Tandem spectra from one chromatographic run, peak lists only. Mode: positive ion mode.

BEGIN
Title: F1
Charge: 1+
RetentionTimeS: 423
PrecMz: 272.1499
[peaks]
1. 272.1500 100%
2. 232.0694 20%
3. 231.1443 5%
4. 231.1238 22%
5. 230.1400 44%
6. 162.9979 13%
7. 149.0709 5%
8. 148.0870 5%
9. 135.0029 12%
10. 124.0870 6%
11. 90.9766 4%
12. 64.9779 4%
END

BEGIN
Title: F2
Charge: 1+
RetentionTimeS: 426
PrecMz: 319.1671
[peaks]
1. 319.1664 100%
2. 275.0580 2%
3. 184.8892 25%
4. 150.9330 2%
5. 90.9768 5%
6. 82.9451 19%
7. 80.9479 4%
8. 78.9216 2%
9. 64.9780 3%
END

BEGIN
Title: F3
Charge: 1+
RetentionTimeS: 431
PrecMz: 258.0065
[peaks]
1. 190.0201 20%
2. 148.0096 5%
3. 147.0143 17%
4. 105.0037 11%
5. 104.0083 74%
6. 90.9768 10%
7. 87.9771 100%
8. 80.9481 15%
END

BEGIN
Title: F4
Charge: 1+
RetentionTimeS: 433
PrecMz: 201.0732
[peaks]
1. 201.0733 74%
2. 184.0452 5%
3. 161.0686 5%
4. 128.1432 8%
5. 90.9767 100%
END

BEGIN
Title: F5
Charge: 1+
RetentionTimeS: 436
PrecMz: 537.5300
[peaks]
1. 299.3043 25%
2. 299.0621 10%
3. 283.2822 14%
4. 282.2779 100%
5. 281.2937 33%
6. 64.9779 4%
END

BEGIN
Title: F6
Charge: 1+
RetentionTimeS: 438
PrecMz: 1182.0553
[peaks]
1. 616.5354 35%
2. 615.5329 100%
3. 590.5168 15%
4. 589.5165 71%
5. 588.5526 17%
6. 587.5465 7%
7. 333.2758 19%
8. 313.9680 4%
END

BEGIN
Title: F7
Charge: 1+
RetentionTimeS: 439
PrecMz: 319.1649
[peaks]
1. 319.1663 100%
2. 262.7080 2%
3. 184.8885 16%
4. 152.8284 2%
5. 94.1170 1%
6. 82.9452 9%
7. 80.9484 4%
8. 64.9779 2%
9. 60.9347 1%
10. 50.0618 1%
END

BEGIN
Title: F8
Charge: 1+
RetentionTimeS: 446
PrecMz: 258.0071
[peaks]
1. 190.0198 18%
2. 155.9643 4%
3. 147.0140 13%
4. 105.0036 11%
5. 104.0083 67%
6. 90.9768 7%
7. 87.9771 100%
8. 80.9480 7%
END

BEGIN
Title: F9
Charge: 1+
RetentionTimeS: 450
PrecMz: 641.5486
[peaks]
1. 641.5491 100%
2. 333.2752 11%
3. 331.2593 6%
4. 313.2802 6%
5. 233.0251 6%
6. 216.2223 7%
7. 207.7733 6%
8. 167.0104 6%
9. 147.0138 9%
10. 110.1115 5%
11. 90.9767 9%
12. 89.0599 7%
13. 73.0287 12%
14. 59.0496 15%
15. 57.0704 8%
END

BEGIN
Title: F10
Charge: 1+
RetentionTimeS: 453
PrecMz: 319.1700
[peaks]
1. 319.1662 100%
2. 184.8889 18%
3. 174.0526 2%
4. 101.0939 2%
5. 90.9766 2%
6. 82.9448 11%
7. 80.9479 3%
8. 64.9776 2%
9. 59.0609 2%
10. 57.8994 1%
11. 55.9412 1%
END

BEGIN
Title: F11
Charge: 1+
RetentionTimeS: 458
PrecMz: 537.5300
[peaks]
1. 299.3051 26%
2. 299.0623 5%
3. 283.2828 18%
4. 282.2784 100%
5. 281.2946 29%
6. 90.9766 5%
7. 64.9778 6%
END

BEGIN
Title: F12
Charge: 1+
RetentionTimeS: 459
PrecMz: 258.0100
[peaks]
1. 190.0199 23%
2. 148.0092 9%
3. 147.0141 16%
4. 105.0038 14%
5. 104.0083 72%
6. 90.9767 7%
7. 87.9771 100%
8. 80.9480 11%
END

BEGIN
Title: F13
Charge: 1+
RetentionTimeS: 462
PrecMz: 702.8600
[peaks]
1. 362.9264 13%
2. 294.9381 4%
3. 226.9516 100%
4. 158.9641 60%
5. 90.9767 53%
END

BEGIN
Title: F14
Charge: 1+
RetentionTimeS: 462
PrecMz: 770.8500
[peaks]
1. 430.9140 6%
2. 362.9266 15%
3. 226.9516 100%
4. 158.9642 53%
5. 90.9767 47%
END

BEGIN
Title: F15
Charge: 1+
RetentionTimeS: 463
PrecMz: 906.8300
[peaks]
1. 613.7082 5%
2. 545.3481 4%
3. 353.7384 4%
4. 282.2791 7%
5. 265.2715 18%
6. 264.2682 100%
7. 262.2534 7%
8. 252.2687 17%
9. 226.9506 7%
10. 185.0717 4%
11. 158.9646 7%
12. 149.1592 5%
13. 91.9305 5%
14. 90.9767 18%
15. 57.0706 4%
END

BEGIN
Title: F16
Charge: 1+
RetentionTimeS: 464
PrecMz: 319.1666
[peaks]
1. 319.1663 100%
2. 297.8723 2%
3. 296.8751 1%
4. 295.8710 2%
5. 294.9090 3%
6. 274.8548 11%
7. 273.8578 8%
8. 272.8549 18%
9. 271.8949 3%
10. 271.8590 1%
11. 256.8441 5%
12. 255.8465 4%
13. 254.8442 11%
14. 244.8598 7%
15. 241.8828 1%
16. 234.8603 4%
17. 226.8499 3%
18. 216.8490 2%
19. 199.8912 2%
20. 198.8545 3%
21. 155.9747 1%
22. 113.9638 2%
END

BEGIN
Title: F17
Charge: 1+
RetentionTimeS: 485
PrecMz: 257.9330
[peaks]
1. 257.9329 44%
2. 253.8805 47%
3. 240.1523 100%
4. 235.9123 59%
5. 207.8769 30%
6. 140.0683 61%
7. 134.0893 30%
8. 90.0637 28%
9. 89.0598 52%
10. 84.9597 42%
11. 84.9187 25%
12. 60.9912 28%
END

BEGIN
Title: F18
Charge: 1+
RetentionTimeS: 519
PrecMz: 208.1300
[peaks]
1. 208.1330 46%
2. 203.9386 11%
3. 184.9694 33%
4. 150.0644 8%
5. 149.0598 52%
6. 143.9967 44%
7. 125.9864 23%
8. 105.0335 5%
9. 102.9702 13%
10. 87.0441 9%
11. 84.9599 100%
END

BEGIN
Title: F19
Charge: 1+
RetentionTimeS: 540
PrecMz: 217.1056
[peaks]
1. 217.1053 100%
2. 195.0178 6%
3. 194.9437 30%
4. 177.0072 30%
5. 176.9720 4%
6. 173.0810 18%
7. 167.0230 8%
8. 157.0258 14%
9. 155.0705 17%
10. 149.0122 47%
11. 131.0015 16%
12. 129.0551 2%
13. 128.9511 2%
14. 111.0442 10%
15. 101.0594 3%
16. 83.0492 2%
END

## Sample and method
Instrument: Q Exactive
Study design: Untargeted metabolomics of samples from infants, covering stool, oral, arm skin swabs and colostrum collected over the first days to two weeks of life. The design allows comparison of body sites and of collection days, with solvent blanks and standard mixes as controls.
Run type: blank
Method: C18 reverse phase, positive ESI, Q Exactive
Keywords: SEED, untargeted metabolomics, fecal
